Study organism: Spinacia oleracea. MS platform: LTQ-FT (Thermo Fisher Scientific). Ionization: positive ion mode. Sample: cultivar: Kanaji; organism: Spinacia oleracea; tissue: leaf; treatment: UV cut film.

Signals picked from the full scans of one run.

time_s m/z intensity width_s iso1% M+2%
768 394.876 1.4e4 17 - -
768 460.684 1.4e4 22 - -
768 268.100 1.1e4 8 - -
768 502.569 1.1e4 17 - -
768 368.549 9.9e3 26 - -
768 345.517 9.5e3 14 - -
768 368.552 8.8e3 19 - -
768 345.514 7.4e3 22 - -
769 134.052 2.0e4 6 - -
769 364.066 1.6e4 14 - -
769 789.703 1.6e4 25 - -
769 552.801 1.5e4 13 - -
769 460.665 1.3e4 13 - -
769 269.101 1.1e4 6 - -
769 502.545 1.1e4 7 - -
769 921.313 1.0e4 21 - -
769 394.864 9.1e3 15 - -
769 425.235 8.6e3 15 - -
771 308.001 7.0e3 17 - -
772 691.038 1.7e4 5 - -
772 394.881 1.1e4 19 - -
772 460.699 9.6e3 15 - -
772 610.212 7.7e3 41 - -
776 1140.659 9.9e3 189 - -
776 614.267 8.0e3 16 - -
776 552.842 6.8e3 11 - -
778 551.353 8.6e3 54 - -
778 552.793 8.1e3 6 - -
780 690.995 1.1e4 11 - -
780 614.220 1.0e4 11 - -
783 691.009 1.4e4 15 - -
783 789.722 1.1e4 11 - -
783 425.241 8.4e3 31 - -
783 460.678 8.3e3 21 - -
785 502.557 8.7e3 15 - -
787 614.234 1.4e4 46 - -
789 614.251 1.1e4 6 - -
789 410.159 9.3e3 8 - -
789 394.878 8.5e3 16 - -
789 460.689 8.0e3 46 - -
789 298.150 7.9e3 12 - -
791 323.070 2.5e4 10 - -
791 691.037 1.0e4 12 - -
793 416.119 1.7e4 12 - -
795 789.733 9.3e3 12 - -
795 1105.608 6.8e3 8 - -
797 691.019 1.2e4 12 - -
797 541.282 7.5e3 37 - -
799 344.134 1.4e4 10 - -
801 552.816 8.1e3 38 - -
803 418.135 2.4e4 8 - -
803 469.354 9.2e3 109 - -
805 552.827 9.6e3 22 - -
805 502.571 7.3e3 30 - -
807 425.252 7.6e3 22 - -
809 394.881 9.2e3 34 - -
809 1382.012 7.1e3 12 - -
809 464.225 6.9e3 12 - -
811 549.103 8.0e3 16 - -
811 425.246 6.8e3 39 - -
813 731.467 1.9e4 20 - -
813 551.854 8.8e3 8 - -
815 627.115 1.8e4 12 - -
815 626.972 1.3e4 18 - -
815 385.171 1.3e4 10 - -
815 627.259 1.2e4 16 - -
815 627.401 1.1e4 10 - -
815 240.146 9.5e3 10 - -
817 691.039 1.2e4 14 - -
817 394.885 8.3e3 14 - -
817 626.829 7.1e3 18 - -
819 731.299 1.4e4 18 146 -
819 731.801 1.3e4 16 - -
819 691.015 1.0e4 20 - -
819 731.133 9.5e3 14 - -
819 548.851 8.9e3 20 - -
819 447.792 8.7e3 18 - -
819 614.238 8.5e3 16 - -
821 447.992 1.3e4 24 - -
821 559.739 8.0e3 18 - -
821 559.989 7.0e3 10 - -
823 451.122 1.1e4 8 - -
823 627.402 1.1e4 12 - -
823 395.155 7.4e3 10 - -
825 334.161 2.0e4 10 - -
825 691.030 1.2e4 30 - -
825 614.251 1.1e4 38 - -
825 552.825 9.8e3 16 - -
825 425.255 8.0e3 54 - -
825 1382.023 7.5e3 24 - -
827 350.117 1.9e4 68 - -
827 460.693 7.7e3 52 - -
831 614.225 1.1e4 10 - -
831 552.804 8.7e3 16 - -
833 394.884 7.8e3 24 - -
835 551.353 1.1e4 71 - -
835 789.749 9.9e3 28 - -
835 502.574 8.3e3 24 - -
835 414.197 8.1e3 8 - -
835 394.879 7.9e3 10 - -
835 425.257 7.9e3 52 - -
841 350.117 1.8e4 16 17 -
841 309.998 7.0e3 26 - -
845 540.948 2.2e4 127 - -
845 614.282 8.9e3 10 - -
849 443.160 1.6e4 8 - -
851 691.041 1.1e4 16 - -
851 541.282 9.2e3 79 - -
851 394.882 7.5e3 10 - -
851 308.001 7.2e3 22 - -
853 614.263 1.1e4 20 - -
857 691.011 9.9e3 12 - -
857 552.814 9.1e3 10 - -
857 688.157 9.1e3 8 - -
859 789.732 9.1e3 22 - -
861 614.244 1.0e4 12 - -
863 551.227 1.7e4 8 95 -
863 691.026 1.2e4 24 - -
863 394.878 7.6e3 16 - -
863 551.854 7.6e3 45 - -
863 308.001 6.9e3 12 - -
863 460.689 6.6e3 22 - -
865 614.250 1.1e4 40 - -
865 552.824 9.3e3 20 - -
865 309.998 6.9e3 14 - -
865 1105.621 6.6e3 24 - -
869 350.117 1.9e4 59 20 -
869 789.741 8.5e3 24 - -
871 691.015 1.2e4 12 - -
871 425.246 7.7e3 10 - -
871 460.682 7.2e3 10 - -
871 308.001 7.1e3 10 - -
873 394.201 9.2e3 10 - -
873 394.872 8.1e3 10 - -
877 614.225 1.1e4 16 - -
877 552.804 9.9e3 18 - -
877 394.866 8.7e3 10 - -
877 198.112 8.6e3 8 - -
877 502.550 7.8e3 16 - -
877 425.238 7.2e3 20 - -
879 691.003 1.4e4 12 - -
879 423.127 1.1e4 8 - -
879 789.721 9.9e3 20 - -
879 253.128 8.8e3 12 - -
879 308.001 7.3e3 29 - -
879 614.216 6.9e3 18 - -
881 690.989 8.0e3 16 - -
885 552.811 8.8e3 30 - -
889 425.246 7.4e3 18 - -
894 166.086 1.0e4 9 - -
894 249.206 7.6e3 7 - -
896 253.448 2.0e4 7 - -
898 717.304 2.3e4 7 - -
898 691.032 2.1e4 12 - -
898 614.250 2.0e4 8 - -
898 789.747 1.7e4 10 - -
898 552.826 1.6e4 7 - -
898 1382.008 1.4e4 18 - -
898 394.881 1.3e4 10 - -
898 921.363 1.3e4 10 - -
898 460.692 1.2e4 12 - -
898 425.251 9.5e3 32 - -
898 460.684 9.5e3 26 - -
898 425.256 9.3e3 12 - -
898 368.552 9.1e3 12 - -
898 368.557 8.5e3 10 - -
898 539.606 6.8e3 20 - -
899 552.830 1.4e4 10 - -
899 1266.776 1.4e4 10 86 -
899 422.160 1.3e4 12 - -
899 502.571 1.1e4 10 - -
899 502.578 1.0e4 18 - -
899 394.884 9.6e3 10 - -
899 460.696 8.3e3 12 - -
899 368.560 7.6e3 12 - -
901 691.045 1.5e4 10 - -
901 614.269 1.5e4 8 - -
901 691.051 1.5e4 12 - -
901 789.763 1.3e4 9 - -
901 1105.642 1.3e4 16 - -
901 425.264 1.2e4 12 - -
901 502.587 1.2e4 7 - -
901 394.889 1.1e4 10 - -
901 460.704 9.8e3 12 - -
903 552.843 1.3e4 17 - -
903 921.390 9.1e3 9 - -
904 1139.656 1.3e4 346 - -
904 664.203 6.8e3 6 - -
906 691.018 1.4e4 32 - -
906 236.184 1.2e4 28 - -
906 770.180 1.1e4 8 - -
906 502.564 9.1e3 28 - -
906 921.348 8.1e3 45 - -
910 651.853 1.2e4 10 - -
912 651.253 2.4e4 8 - -
912 651.052 1.7e4 8 30 -
912 433.128 6.8e3 34 - -
914 350.117 1.6e4 8 - -
916 541.282 1.3e4 18 - -
916 491.199 1.2e4 8 - -
916 460.691 6.9e3 12 - -
916 309.998 6.7e3 32 - -
920 236.184 1.3e4 16 - -
920 355.150 9.9e3 8 - -
920 552.804 7.3e3 10 - -
922 614.232 1.2e4 16 - -
922 812.420 8.4e3 95 - -
922 921.336 6.9e3 18 - -
924 691.008 1.2e4 20 - -
924 789.726 8.8e3 24 - -
926 456.163 1.8e4 6 - -
926 267.098 7.2e3 8 - -
928 636.845 1.8e4 8 38 -
928 236.184 1.1e4 8 - -
928 637.647 1.1e4 10 - -
928 502.564 6.8e3 14 - -
930 637.246 2.4e4 10 - -
930 637.045 1.9e4 10 - -
930 637.447 1.4e4 10 - -
930 552.811 9.7e3 22 - -
930 789.716 7.9e3 28 - -
930 394.865 6.8e3 14 - -
932 425.240 7.3e3 20 - -
932 394.873 7.2e3 20 - -
934 516.231 8.1e3 16 - -
934 309.998 7.4e3 16 - -
934 308.001 6.7e3 18 - -
936 394.869 8.7e3 8 - -
938 552.830 8.8e3 22 - -
942 729.210 2.2e4 10 26 -
942 746.236 1.7e4 10 24 -
942 711.199 1.3e4 10 36 -
944 1105.649 6.9e3 16 - -
944 691.055 6.7e3 10 - -
946 313.138 8.1e3 10 - -
946 612.230 7.6e3 8 - -
948 541.281 1.0e4 36 - -
948 789.757 9.9e3 20 - -
948 425.259 7.5e3 18 - -
948 448.189 7.1e3 12 - -
950 552.837 9.6e3 8 - -
950 308.001 8.3e3 6 - -
954 614.260 1.1e4 18 - -
954 552.832 1.1e4 16 - -
954 394.883 9.4e3 20 - -
954 460.695 7.5e3 36 - -
956 350.117 1.7e4 48 - -
964 408.690 2.0e4 8 - -
964 272.795 2.0e4 8 - -
964 552.814 1.1e4 20 - -
964 425.245 8.5e3 18 - -
964 394.870 8.5e3 10 - -
964 460.682 7.5e3 28 - -
964 502.560 7.3e3 14 - -
966 309.998 7.8e3 40 - -
966 1105.603 7.3e3 20 - -
966 921.345 7.3e3 18 - -
968 691.037 1.3e4 10 - -
968 614.257 1.3e4 12 - -
968 789.754 1.0e4 8 - -
968 394.883 9.7e3 16 - -
968 502.576 7.8e3 52 - -
970 552.834 8.9e3 14 - -
970 612.230 7.2e3 8 - -
972 1381.988 7.3e3 30 - -
974 434.725 1.7e4 8 50 -
974 394.880 7.5e3 12 - -
974 308.001 6.9e3 36 - -
976 281.160 8.1e3 10 - -
982 614.246 1.1e4 20 - -
982 691.024 1.1e4 14 - -
982 789.731 9.9e3 46 - -
986 236.184 1.4e4 32 - -
988 789.710 9.5e3 12 - -
988 1105.579 8.2e3 12 - -
988 921.323 7.5e3 14 - -
990 691.006 1.3e4 22 - -
990 394.864 8.4e3 12 - -
990 425.237 8.1e3 16 - -
990 502.551 7.8e3 12 - -
990 308.001 7.3e3 31 - -
990 394.165 7.2e3 8 - -
990 460.670 7.2e3 14 - -
994 717.253 1.4e4 8 99 -
994 717.503 1.3e4 8 - -
994 502.572 7.6e3 12 - -
994 460.691 7.4e3 39 - -
994 266.233 6.8e3 33 - -
994 921.359 6.8e3 12 - -
996 812.421 9.4e3 36 - -
996 1105.616 7.5e3 10 - -
996 460.680 7.5e3 10 - -
998 229.155 8.1e3 10 - -
1000 540.948 2.1e4 103 - -
1002 262.618 1.6e4 6 - -
1002 614.250 1.1e4 33 - -
1002 614.261 1.0e4 20 - -
1002 552.837 9.9e3 22 - -
1002 394.887 8.4e3 31 - -
1002 502.580 8.2e3 23 - -
1002 425.262 8.0e3 14 - -
1002 460.702 7.9e3 12 - -
1004 614.237 1.2e4 18 - -
1006 325.150 9.3e3 10 - -
1006 342.176 8.5e3 6 - -
1008 691.027 1.3e4 35 - -
1008 552.826 1.1e4 27 - -
1008 541.282 9.7e3 33 - -
1010 465.202 2.1e4 8 - -
1010 594.242 2.0e4 8 - -
1010 614.262 1.1e4 14 - -
1010 691.043 1.0e4 12 - -
1010 789.761 7.7e3 14 - -
1010 394.893 7.7e3 20 - -
1012 336.817 2.2e4 12 45 -
1013 346.161 2.3e4 10 66 -
1013 805.354 2.0e4 12 106 -
1013 298.097 1.5e4 6 - -
1013 502.547 8.2e3 13 - -
1013 460.671 7.6e3 14 - -
1013 812.423 7.3e3 15 - -
1013 700.244 7.2e3 8 - -
1013 966.624 7.1e3 12 - -
1013 469.354 6.9e3 97 - -
1013 312.156 6.7e3 8 - -
1013 308.001 6.7e3 19 - -
1015 805.187 1.7e4 10 155 -
1015 786.166 1.5e4 10 27 -
1015 699.994 1.0e4 8 - -
1015 393.586 7.8e3 8 - -
1015 552.828 7.5e3 16 - -
1015 805.022 7.5e3 8 - -
1015 309.998 7.0e3 20 - -
1015 966.223 6.7e3 8 - -
1017 1105.599 6.9e3 23 - -
1017 255.091 6.9e3 10 - -
1019 386.202 1.4e4 12 - -
1019 394.873 9.2e3 49 - -
1019 460.684 8.2e3 70 - -
1019 425.246 8.2e3 18 - -
1021 691.015 1.3e4 27 - -
1021 789.727 1.0e4 14 - -
1023 802.521 1.2e4 8 129 -
1025 802.688 1.2e4 12 108 -
1025 425.252 7.0e3 35 - -
1027 308.001 9.0e3 10 - -
1029 425.236 7.7e3 17 - -
1029 394.862 7.7e3 22 - -
1031 349.488 9.9e3 8 37 -
1031 309.998 7.1e3 36 - -
1033 541.282 1.2e4 26 - -
1035 350.117 2.0e4 74 - -
1035 339.129 1.4e4 7 - -
1035 614.239 1.4e4 27 - -
1035 356.156 1.1e4 7 - -
1035 552.817 9.3e3 30 - -
1035 381.036 8.0e3 33 - -
1035 610.213 7.2e3 14 - -
1037 691.002 2.2e4 20 - -
1037 656.544 2.1e4 7 - -
1037 614.228 1.9e4 22 - -
1037 552.809 1.8e4 22 - -
1037 789.721 1.6e4 10 - -
1037 1381.962 1.5e4 24 - -
1037 1105.583 1.2e4 18 - -
1037 425.241 1.2e4 7 - -
1037 394.868 1.2e4 35 - -
1037 502.553 1.2e4 14 - -
1037 460.677 1.1e4 21 - -
1037 368.543 8.7e3 20 - -
1037 657.344 8.3e3 11 - -
1037 249.206 6.8e3 18 - -
1039 690.993 2.3e4 7 - -
1039 547.288 2.1e4 8 140 -
1039 614.219 2.0e4 9 - -
1039 657.146 1.9e4 8 - -
1039 789.704 1.8e4 7 - -
1039 552.799 1.5e4 9 - -
1039 153.903 1.3e4 7 - -
1039 502.547 1.2e4 15 - -
1039 394.859 1.1e4 12 - -
1039 368.537 9.6e3 7 - -
1039 299.128 9.4e3 10 - -
1039 502.538 9.1e3 12 - -
1039 552.789 7.7e3 10 - -
1039 394.853 7.3e3 12 - -
1039 690.976 7.1e3 12 - -
1039 345.502 7.0e3 11 - -
1040 460.669 9.7e3 12 - -
1040 469.354 8.1e3 94 - -
1043 691.008 1.4e4 10 - -
1043 205.096 1.1e4 10 - -
1043 308.001 9.9e3 12 - -
1047 350.117 1.8e4 18 - -
1047 614.249 1.5e4 7 - -
1047 605.283 1.0e4 8 - -
1047 368.553 6.6e3 57 - -
1049 791.393 2.5e4 7 147 -
1049 1305.789 9.2e3 7 75 -
1049 309.998 8.6e3 17 - -
